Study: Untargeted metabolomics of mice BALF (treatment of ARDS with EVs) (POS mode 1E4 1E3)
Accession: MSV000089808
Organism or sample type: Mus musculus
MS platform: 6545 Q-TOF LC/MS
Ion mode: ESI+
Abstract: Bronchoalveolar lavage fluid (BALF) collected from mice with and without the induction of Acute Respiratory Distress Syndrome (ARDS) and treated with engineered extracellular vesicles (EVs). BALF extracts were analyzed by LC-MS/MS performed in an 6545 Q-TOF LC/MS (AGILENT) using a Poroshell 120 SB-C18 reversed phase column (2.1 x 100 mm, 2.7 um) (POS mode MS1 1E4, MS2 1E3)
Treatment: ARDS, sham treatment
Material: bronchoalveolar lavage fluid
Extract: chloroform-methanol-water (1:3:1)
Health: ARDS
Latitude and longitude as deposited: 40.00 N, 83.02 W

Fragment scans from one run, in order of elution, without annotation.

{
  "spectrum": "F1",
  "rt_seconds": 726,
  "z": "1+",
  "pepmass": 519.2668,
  "m_z": [189.044,233.071,254.130,277.097,401.203,474.918,489.256,489.589,489.924,503.932,504.265,504.599,516.277],
  "RelativeIntensity": [76,100,40,96,79,41,224,126,72,1000,438,192,56]
}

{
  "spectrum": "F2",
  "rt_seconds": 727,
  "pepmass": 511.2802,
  "m_z": [490.941,491.281,492.949,496.607,498.931,504.267,505.954,506.296,511.279],
  "RelativeIntensity": [8,12,8,11,12,8,15,8,1000]
}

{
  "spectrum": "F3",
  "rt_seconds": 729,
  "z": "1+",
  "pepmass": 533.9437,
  "m_z": [189.044,233.073,277.095,303.110,321.121,415.879,460.234,468.907,474.582,489.255,489.592,503.930,504.267,504.598,504.928,512.951,513.618,518.607,518.735,518.942,519.276,519.342],
  "RelativeIntensity": [140,253,54,57,49,46,44,44,98,111,49,312,103,139,49,46,45,1000,50,864,401,62]
}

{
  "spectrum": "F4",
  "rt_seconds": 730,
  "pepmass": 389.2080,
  "m_z": [242.823,271.177,331.209,375.418,381.196,384.204,384.454,385.212,389.208],
  "RelativeIntensity": [8,11,9,5,7,15,7,9,1000]
}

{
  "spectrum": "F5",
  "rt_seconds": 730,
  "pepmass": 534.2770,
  "m_z": [420.938,494.222,512.611,513.620,518.607,518.778,518.939,519.278,519.732,519.932,526.182,528.318,534.277],
  "RelativeIntensity": [14,13,23,18,262,14,212,85,13,21,15,26,1000]
}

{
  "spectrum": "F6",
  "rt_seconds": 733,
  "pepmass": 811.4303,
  "m_z": [485.297,564.156,730.869,787.898,788.428,788.926,808.122,811.429],
  "RelativeIntensity": [6,21,19,7,123,50,7,1000]
}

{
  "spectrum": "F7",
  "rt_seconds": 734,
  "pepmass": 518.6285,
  "m_z": [131.070,253.205,265.166,276.156,287.177,429.231,468.949,474.773,498.973,502.875,503.944,513.303,518.627],
  "RelativeIntensity": [6,6,12,14,14,6,16,19,15,19,6,23,1000]
}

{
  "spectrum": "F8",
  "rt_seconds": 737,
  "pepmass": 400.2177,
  "m_z": [73.067,89.061,117.090,146.093,175.093,177.112,199.132,221.140,243.156,263.138,276.151,276.288,307.164,309.183,370.764,372.191,385.170,394.732,395.464,395.713,396.218,400.221],
  "RelativeIntensity": [21,18,11,20,31,20,15,11,23,21,22,9,18,7,8,9,22,14,17,16,12,1000]
}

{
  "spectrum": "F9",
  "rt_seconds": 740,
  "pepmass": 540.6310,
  "m_z": [89.060,144.072,177.118,210.884,243.158,244.153,256.168,314.866,353.212,424.751,520.653,521.319,528.652,534.322,535.314,535.643,540.631],
  "RelativeIntensity": [11,10,7,6,13,18,16,14,10,9,27,15,15,9,29,14,1000]
}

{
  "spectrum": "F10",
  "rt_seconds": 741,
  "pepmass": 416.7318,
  "m_z": [133.084,233.785,254.142,330.027,337.817,384.953,400.233,401.997,403.009,411.959,411.983,412.254,412.479,412.746,412.985,416.731],
  "RelativeIntensity": [16,16,10,21,5,8,26,14,5,25,21,9,14,20,27,1000]
}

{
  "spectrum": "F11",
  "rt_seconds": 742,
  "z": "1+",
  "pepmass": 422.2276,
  "m_z": [89.059,111.060,130.045,131.058,133.087,144.070,152.055,174.070,177.110,205.096,233.069,262.120,263.118,264.114,265.799,284.145,365.146,367.199,385.214,410.464,411.212,422.229],
  "RelativeIntensity": [77,102,41,52,86,60,53,72,58,47,71,82,47,35,64,58,68,36,37,79,109,1000]
}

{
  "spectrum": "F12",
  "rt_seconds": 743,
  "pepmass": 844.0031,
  "m_z": [133.022,133.085,161.114,188.106,210.120,276.160,297.163,703.836,778.288,791.452,813.461,813.548,813.977,835.469,840.622,844.005],
  "RelativeIntensity": [6,6,5,9,5,5,7,6,7,8,10,5,14,7,13,1000]
}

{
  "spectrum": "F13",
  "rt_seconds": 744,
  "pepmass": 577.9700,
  "m_z": [523.661,556.660,556.963,557.350,558.329,559.295,562.631,562.964,563.311,571.984,577.971],
  "RelativeIntensity": [11,8,17,14,13,13,195,78,26,19,1000]
}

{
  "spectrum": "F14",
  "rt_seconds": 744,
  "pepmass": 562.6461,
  "m_z": [67.018,89.061,133.083,175.084,210.120,232.133,265.162,276.160,287.151,295.694,301.845,365.868,475.775,518.628,539.140,542.654,542.996,547.955,548.332,555.256,556.351,562.652],
  "RelativeIntensity": [9,15,11,12,12,11,14,13,12,9,9,18,9,8,12,21,19,18,9,11,18,1000]
}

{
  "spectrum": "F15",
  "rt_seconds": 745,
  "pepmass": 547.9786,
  "m_z": [89.060,90.063,133.084,177.111,196.085,233.787,309.193,447.509,468.951,480.152,499.706,503.292,527.982,528.323,536.496,543.236,547.979],
  "RelativeIntensity": [23,19,29,16,19,24,11,11,9,10,9,11,27,17,29,14,1000]
}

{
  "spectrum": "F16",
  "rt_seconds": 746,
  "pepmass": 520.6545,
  "m_z": [89.057,124.079,133.087,175.099,177.115,243.146,265.163,265.703,287.175,287.686,308.186,309.191,313.202,327.201,353.716,397.245,419.255,441.265,456.285,485.299,493.118,520.652],
  "RelativeIntensity": [15,9,12,33,81,10,48,6,35,13,21,14,5,16,17,29,6,24,29,31,17,1000]
}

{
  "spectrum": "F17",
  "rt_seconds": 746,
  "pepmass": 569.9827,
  "m_z": [133.085,262.131,550.019,550.324,550.657,557.631,562.972,563.668,564.664,569.983],
  "RelativeIntensity": [9,9,11,22,8,9,11,21,52,1000]
}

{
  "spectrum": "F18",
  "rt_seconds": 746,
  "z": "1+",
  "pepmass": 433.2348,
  "m_z": [71.050,73.028,87.045,89.061,102.070,111.043,132.046,133.084,144.081,166.091,174.076,177.111,188.104,189.096,210.112,233.070,262.123,378.454,401.309,421.720,422.473,433.236],
  "RelativeIntensity": [33,45,33,66,58,43,48,86,35,62,33,41,38,42,47,40,72,48,35,53,38,1000]
}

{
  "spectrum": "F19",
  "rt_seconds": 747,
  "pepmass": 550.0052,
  "m_z": [89.058,117.090,133.088,155.098,177.115,199.129,203.126,221.139,243.149,265.168,303.100,309.192,309.695,324.199,397.744,456.275,463.276,499.970,507.308,516.814,529.835,550.005],
  "RelativeIntensity": [8,9,31,14,8,28,6,17,22,36,6,17,9,6,6,12,8,11,6,7,10,1000]
}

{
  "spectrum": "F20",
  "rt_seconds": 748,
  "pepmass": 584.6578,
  "m_z": [120.026,144.078,235.797,564.664,565.002,577.661,578.363,579.669,584.658],
  "RelativeIntensity": [15,16,13,10,20,13,12,20,1000]
}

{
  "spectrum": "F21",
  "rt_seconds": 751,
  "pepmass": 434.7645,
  "m_z": [89.060,90.064,146.094,177.114,188.108,199.125,201.114,221.140,243.156,265.133,265.169,279.839,287.173,294.851,309.199,323.870,331.203,383.229,408.747,412.256,424.803,434.766],
  "RelativeIntensity": [14,14,20,20,22,23,14,68,62,16,34,11,25,18,31,11,31,18,15,17,23,1000]
}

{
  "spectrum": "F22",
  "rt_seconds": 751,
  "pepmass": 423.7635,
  "m_z": [133.087,146.094,155.095,177.115,199.122,219.119,221.141,243.152,265.166,279.845,280.166,283.168,287.173,309.191,323.872,327.206,331.200,339.214,353.219,368.220,406.359,423.762],
  "RelativeIntensity": [32,25,10,36,25,21,44,67,113,40,18,7,11,11,8,8,27,29,15,11,26,1000]
}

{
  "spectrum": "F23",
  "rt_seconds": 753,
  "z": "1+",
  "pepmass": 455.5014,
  "m_z": [67.015,73.062,89.059,90.063,111.043,133.086,144.076,145.068,146.099,152.062,161.078,177.113,183.079,184.057,210.111,255.785,262.125,306.152,350.681,444.225,444.492,455.498],
  "RelativeIntensity": [46,25,108,34,38,112,58,27,38,48,23,40,29,28,24,39,40,30,21,26,21,1000]
}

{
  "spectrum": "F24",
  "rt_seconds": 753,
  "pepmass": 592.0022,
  "m_z": [89.059,96.082,133.088,177.109,188.103,243.148,245.080,322.196,353.220,366.224,408.388,513.725,527.638,570.323,572.007,577.313,586.676,591.999],
  "RelativeIntensity": [31,13,30,21,9,22,11,28,12,14,15,16,14,28,21,24,21,1000]
}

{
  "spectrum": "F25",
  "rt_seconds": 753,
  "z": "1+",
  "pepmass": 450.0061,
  "m_z": [58.042,64.005,67.016,73.027,89.060,90.063,111.041,131.059,133.087,144.075,156.086,166.082,174.072,175.089,177.113,189.044,196.086,204.773,321.124,358.851,438.727,447.738],
  "RelativeIntensity": [91,43,207,51,1000,62,56,255,247,144,44,63,203,82,119,50,160,55,75,53,70,48]
}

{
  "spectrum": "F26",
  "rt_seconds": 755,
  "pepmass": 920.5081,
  "m_z": [796.820,802.651,806.147,819.403,862.351,880.014,888.998,889.517,912.001,918.419,918.995,920.508],
  "RelativeIntensity": [7,8,8,5,7,11,9,11,7,21,23,1000]
}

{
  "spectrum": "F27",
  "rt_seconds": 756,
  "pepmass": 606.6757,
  "m_z": [178.115,309.188,328.167,438.231,476.297,483.960,548.328,574.782,584.995,585.323,586.678,587.017,589.111,591.974,592.320,600.321,600.721,601.028,602.696,606.676],
  "RelativeIntensity": [14,9,13,14,7,14,17,17,9,16,26,11,8,25,9,11,10,16,22,1000]
}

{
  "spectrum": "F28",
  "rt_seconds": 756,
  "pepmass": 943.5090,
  "m_z": [582.536,878.486,878.582,920.502,920.999,934.018,934.993,941.977,943.509],
  "RelativeIntensity": [8,28,9,56,27,6,29,28,1000]
}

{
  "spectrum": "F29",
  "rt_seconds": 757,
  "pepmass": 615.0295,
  "m_z": [67.014,89.062,145.019,188.106,254.141,276.156,279.121,294.682,309.170,309.193,505.598,532.980,559.813,582.367,594.669,599.327,608.685,609.020,609.357,615.032],
  "RelativeIntensity": [16,24,11,11,15,26,12,12,12,15,11,22,15,11,17,16,18,13,27,1000]
}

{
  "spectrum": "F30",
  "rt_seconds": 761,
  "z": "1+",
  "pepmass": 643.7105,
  "m_z": [67.016,73.064,83.048,89.061,133.086,144.076,166.092,177.113,188.105,192.098,210.117,221.131,232.130,245.136,254.145,276.152,419.226,471.750,507.777,573.818,631.027,631.356],
  "RelativeIntensity": [483,187,67,1000,587,175,424,347,348,63,239,127,117,92,116,115,91,71,87,68,76,61]
}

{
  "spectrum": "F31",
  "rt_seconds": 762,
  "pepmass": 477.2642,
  "m_z": [60.078,73.065,199.128,210.113,221.143,232.129,243.149,263.134,307.855,336.845,425.677,440.122,456.261,461.252,466.242,468.030,472.695,473.043,473.271,473.523,475.563,477.265],
  "RelativeIntensity": [10,9,10,11,21,8,14,15,15,11,9,10,12,13,10,15,13,18,9,15,13,1000]
}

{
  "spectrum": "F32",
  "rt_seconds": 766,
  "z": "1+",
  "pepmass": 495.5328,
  "m_z": [67.015,73.027,74.068,80.055,87.043,89.061,90.063,111.040,112.045,133.087,144.076,166.090,175.053,177.113,188.101,210.119,232.132,329.161,375.198,425.212,479.013,495.530],
  "RelativeIntensity": [368,144,85,97,136,1000,65,83,65,677,340,120,70,368,188,227,235,94,70,67,64,174]
}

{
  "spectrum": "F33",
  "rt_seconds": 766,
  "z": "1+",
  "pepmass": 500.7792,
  "m_z": [67.014,73.028,89.061,90.063,111.041,133.055,133.085,144.079,166.085,177.114,232.130,233.070,240.109,254.144,264.174,431.886,456.247,456.748,473.750,478.509,482.270,500.778],
  "RelativeIntensity": [68,64,227,53,39,39,142,70,31,37,58,37,35,39,34,30,37,41,37,46,31,1000]
}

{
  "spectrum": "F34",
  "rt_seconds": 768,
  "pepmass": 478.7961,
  "m_z": [80.054,133.086,168.103,177.118,221.139,235.814,243.153,265.167,280.179,283.173,294.852,295.190,297.165,309.194,309.863,338.877,367.896,423.006,426.934,456.281,462.772,478.796],
  "RelativeIntensity": [20,26,13,32,106,21,22,69,13,22,14,20,11,40,37,25,25,10,16,15,26,1000]
}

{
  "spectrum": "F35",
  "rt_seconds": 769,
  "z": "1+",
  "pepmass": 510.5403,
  "m_z": [67.016,73.027,80.052,89.060,124.084,131.063,133.086,134.089,166.091,176.065,177.111,188.105,210.116,232.131,233.072,234.123,309.165,372.184,477.507,488.261,499.271,499.526],
  "RelativeIntensity": [445,250,181,1000,312,196,658,169,292,149,366,409,191,181,193,180,188,171,166,200,292,187]
}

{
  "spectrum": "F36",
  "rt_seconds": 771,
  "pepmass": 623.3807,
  "m_z": [89.060,131.073,309.191,351.203,419.766,463.283,503.392,574.026,590.913,591.034,605.025,607.659,621.869,623.382],
  "RelativeIntensity": [31,23,28,13,21,16,17,7,15,8,16,11,52,1000]
}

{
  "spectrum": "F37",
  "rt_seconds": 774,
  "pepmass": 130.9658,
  "m_z": [64.007,84.960,98.937,103.006,130.966],
  "RelativeIntensity": [52,1000,49,76,282]
}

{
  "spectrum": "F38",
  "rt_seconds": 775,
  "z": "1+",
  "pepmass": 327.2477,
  "m_z": [81.034,100.993,123.042,129.049,130.038,133.084,136.933,137.027,169.047,197.091,218.871,227.155,230.977,232.931,245.171,258.951,263.091,276.876,277.074,277.862,309.102,327.249],
  "RelativeIntensity": [169,157,159,122,315,201,111,130,89,187,110,825,159,126,782,181,168,108,154,231,129,1000]
}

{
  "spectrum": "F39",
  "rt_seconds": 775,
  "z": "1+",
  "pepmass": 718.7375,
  "m_z": [69.068,81.072,89.060,99.980,133.083,147.083,166.089,174.072,177.092,177.110,195.064,202.100,232.121,276.099,479.290,501.298,508.793,616.009,680.365,704.057,704.392,718.739],
  "RelativeIntensity": [13,7,12,10,10,7,12,9,7,9,9,8,10,6,12,7,11,10,11,8,10,1000]
}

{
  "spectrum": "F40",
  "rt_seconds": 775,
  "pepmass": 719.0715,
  "m_z": [572.199,575.116,698.462,703.034,704.069,704.381,707.376,708.314,713.868,719.075],
  "RelativeIntensity": [7,9,16,8,8,6,5,7,13,1000]
}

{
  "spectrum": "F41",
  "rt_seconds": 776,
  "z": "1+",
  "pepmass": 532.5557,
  "m_z": [67.016,73.065,80.052,89.060,90.064,111.060,124.080,133.086,144.077,166.091,177.112,188.103,196.086,204.771,210.118,221.135,222.141,236.130,262.127,273.140,285.801,512.776],
  "RelativeIntensity": [787,459,190,1000,154,196,162,889,255,452,649,268,259,191,332,141,169,198,182,225,171,145]
}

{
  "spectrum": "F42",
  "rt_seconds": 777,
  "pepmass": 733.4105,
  "m_z": [86.892,235.796,421.216,421.756,607.838,695.372,700.270,712.713,716.734,717.715,718.650,718.702,718.742,730.988,731.571,731.632,733.410],
  "RelativeIntensity": [7,25,14,6,5,20,8,11,13,18,21,7,13,6,25,9,1000]
}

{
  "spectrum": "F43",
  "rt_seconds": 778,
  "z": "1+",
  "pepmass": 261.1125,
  "m_z": [56.965,56.981,60.080,67.016,135.114,149.023,159.115,176.993,183.068,196.854,196.983,198.944,203.108,205.070,206.135,210.911,210.928,211.003,224.901,261.109],
  "RelativeIntensity": [564,101,101,131,189,59,236,67,710,228,199,368,587,382,106,76,184,225,101,1000]
}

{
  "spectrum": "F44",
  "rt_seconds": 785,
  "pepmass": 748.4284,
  "m_z": [369.187,404.255,551.841,659.167,711.452,716.973,731.145,738.880,748.429],
  "RelativeIntensity": [5,11,7,13,13,30,9,8,1000]
}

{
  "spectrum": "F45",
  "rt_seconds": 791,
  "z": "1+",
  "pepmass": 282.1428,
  "m_z": [81.961,154.975,155.902,236.128,246.122,250.178,264.126,264.203,282.140],
  "RelativeIntensity": [50,48,88,87,90,783,286,56,1000]
}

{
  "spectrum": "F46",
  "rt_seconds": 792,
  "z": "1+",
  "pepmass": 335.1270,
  "m_z": [57.068,79.924,85.098,97.069,119.086,192.102,196.925,198.891,199.180,204.163,252.937,261.185,264.929,270.912,284.923,285.234,286.130,289.848,297.113,298.892,307.198,335.125],
  "RelativeIntensity": [95,38,73,44,39,43,47,56,56,52,38,44,50,81,56,38,43,49,48,40,73,1000]
}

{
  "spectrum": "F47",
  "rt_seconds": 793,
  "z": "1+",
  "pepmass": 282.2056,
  "m_z": [165.124,250.178,264.129,282.206],
  "RelativeIntensity": [47,1000,193,181]
}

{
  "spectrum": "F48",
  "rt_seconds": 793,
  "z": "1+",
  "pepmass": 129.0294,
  "m_z": [56.942,56.964,62.982,68.982,69.068,76.997,83.010,84.960,95.011,97.005,99.043,100.929,109.024],
  "RelativeIntensity": [307,94,148,280,77,158,213,293,158,1000,46,77,236]
}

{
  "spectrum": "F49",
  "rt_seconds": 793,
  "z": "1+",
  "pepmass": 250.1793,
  "m_z": [56.964,120.080,166.059,171.062,172.013,172.026,185.992,192.922,204.041,209.048,250.180],
  "RelativeIntensity": [70,46,8,9,35,18,122,19,28,15,1000]
}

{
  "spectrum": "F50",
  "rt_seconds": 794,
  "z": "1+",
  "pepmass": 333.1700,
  "m_z": [99.078,143.106,148.119,170.010,209.058,211.063,213.952,224.981,241.038,245.951,256.992,264.920,275.131,278.971,282.933,283.084,283.140,297.116,312.974,315.160,315.187,333.169],
  "RelativeIntensity": [91,91,72,119,41,82,46,100,40,71,58,117,80,56,84,34,129,103,26,155,54,1000]
}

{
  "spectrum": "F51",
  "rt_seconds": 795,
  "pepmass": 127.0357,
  "m_z": [57.070,70.980,84.959,95.007,109.025,109.062,117.992,127.035],
  "RelativeIntensity": [22,103,41,372,445,87,115,1000]
}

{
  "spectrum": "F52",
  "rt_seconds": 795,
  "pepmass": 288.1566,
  "m_z": [228.194,229.200,243.206,244.188,253.181,254.942,254.967,256.047,256.320,256.900,263.918,271.190,271.983,278.930,280.061,288.156],
  "RelativeIntensity": [48,86,113,46,81,23,67,22,11,59,77,59,66,137,62,1000]
}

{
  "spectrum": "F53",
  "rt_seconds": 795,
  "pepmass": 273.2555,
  "m_z": [169.122,226.934,228.198,240.943,240.974,247.006,254.982,255.315,256.163,273.255],
  "RelativeIntensity": [35,46,395,45,21,34,45,19,24,1000]
}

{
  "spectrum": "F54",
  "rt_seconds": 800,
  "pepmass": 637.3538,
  "m_z": [250.180,409.163,410.169,613.842,621.668,625.712,637.358],
  "RelativeIntensity": [30,520,629,27,30,47,1000]
}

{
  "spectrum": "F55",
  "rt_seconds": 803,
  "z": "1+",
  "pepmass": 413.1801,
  "m_z": [77.038,87.023,105.070,119.052,119.087,143.053,189.015,301.143,316.169],
  "RelativeIntensity": [48,76,1000,48,52,55,80,110,57]
}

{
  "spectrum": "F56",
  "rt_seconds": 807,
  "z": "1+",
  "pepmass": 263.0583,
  "m_z": [57.069,84.960,98.975,154.952,156.893,165.018,187.027,198.943,199.118,208.923,212.952,212.997,221.087,226.968,230.946,231.050,231.203,236.887,244.906,245.156,247.004,263.061],
  "RelativeIntensity": [1000,376,272,202,192,346,555,362,294,315,325,153,168,177,260,147,519,141,174,152,222,195]
}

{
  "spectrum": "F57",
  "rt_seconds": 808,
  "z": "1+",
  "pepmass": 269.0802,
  "m_z": [83.087,84.960,88.978,100.110,109.100,153.035,153.095,166.154,186.972,191.185,192.938,197.118,205.059,206.919,211.112,216.941,218.916,218.936,222.950,232.941,237.131,250.909],
  "RelativeIntensity": [1000,514,469,819,394,854,923,662,587,513,818,693,570,362,678,856,543,690,930,578,395,390]
}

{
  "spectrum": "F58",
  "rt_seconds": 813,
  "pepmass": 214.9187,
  "m_z": [81.070,142.064,144.979,157.101,159.080,170.926,179.897,182.939,182.962,183.074,184.936,196.140,196.984,197.032,197.134,197.155,199.099,205.938,212.044,212.063,214.917],
  "RelativeIntensity": [297,100,53,141,39,129,57,694,454,244,76,157,253,102,216,121,92,232,139,32,1000]
}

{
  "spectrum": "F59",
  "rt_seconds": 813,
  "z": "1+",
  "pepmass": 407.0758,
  "m_z": [129.152,155.118,210.186,223.032,236.987,243.087,250.965,251.084,305.179,307.055,325.948,333.199,334.811,345.237,347.190,347.214,356.869,359.234,361.938,368.868,375.215,399.332],
  "RelativeIntensity": [55,100,61,365,103,76,59,117,201,119,114,96,82,80,108,66,213,212,96,52,1000,123]
}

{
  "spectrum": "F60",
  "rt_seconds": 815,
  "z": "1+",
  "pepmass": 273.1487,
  "m_z": [107.084,157.018,157.031,194.931,204.909,210.157,210.948,222.933,222.975,225.123,241.092,254.992,273.147],
  "RelativeIntensity": [88,83,23,39,31,124,127,119,6,68,101,7,1000]
}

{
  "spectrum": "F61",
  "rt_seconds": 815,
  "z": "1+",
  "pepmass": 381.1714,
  "m_z": [55.053,95.012,109.067,148.992,158.879,183.117,190.992,236.994,295.156,303.192,308.745,321.105,331.123,333.135,334.991,340.324,349.122,349.203,362.864,363.143,363.179,381.170],
  "RelativeIntensity": [45,121,145,53,73,62,103,72,81,92,159,49,67,58,81,44,68,188,69,102,63,1000]
}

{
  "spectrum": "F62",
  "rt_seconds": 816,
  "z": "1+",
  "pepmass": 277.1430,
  "m_z": [84.960,95.085,141.012,149.023,179.883,187.073,193.079,198.935,199.886,200.969,212.926,216.911,218.938,220.090,221.118,226.913,240.886,241.119,245.014,245.086,258.949,277.144],
  "RelativeIntensity": [370,260,422,514,345,369,243,242,441,205,209,255,481,205,345,223,213,124,430,293,567,1000]
}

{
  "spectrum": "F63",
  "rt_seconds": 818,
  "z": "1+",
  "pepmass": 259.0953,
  "m_z": [56.963,84.961,98.989,108.082,160.068,165.031,167.033,194.914,194.939,195.067,197.150,206.953,208.942,210.965,212.921,223.941,224.060,227.168,227.183,230.248,231.256],
  "RelativeIntensity": [123,1000,564,171,57,746,755,560,317,472,537,329,358,284,716,202,245,289,396,70,375]
}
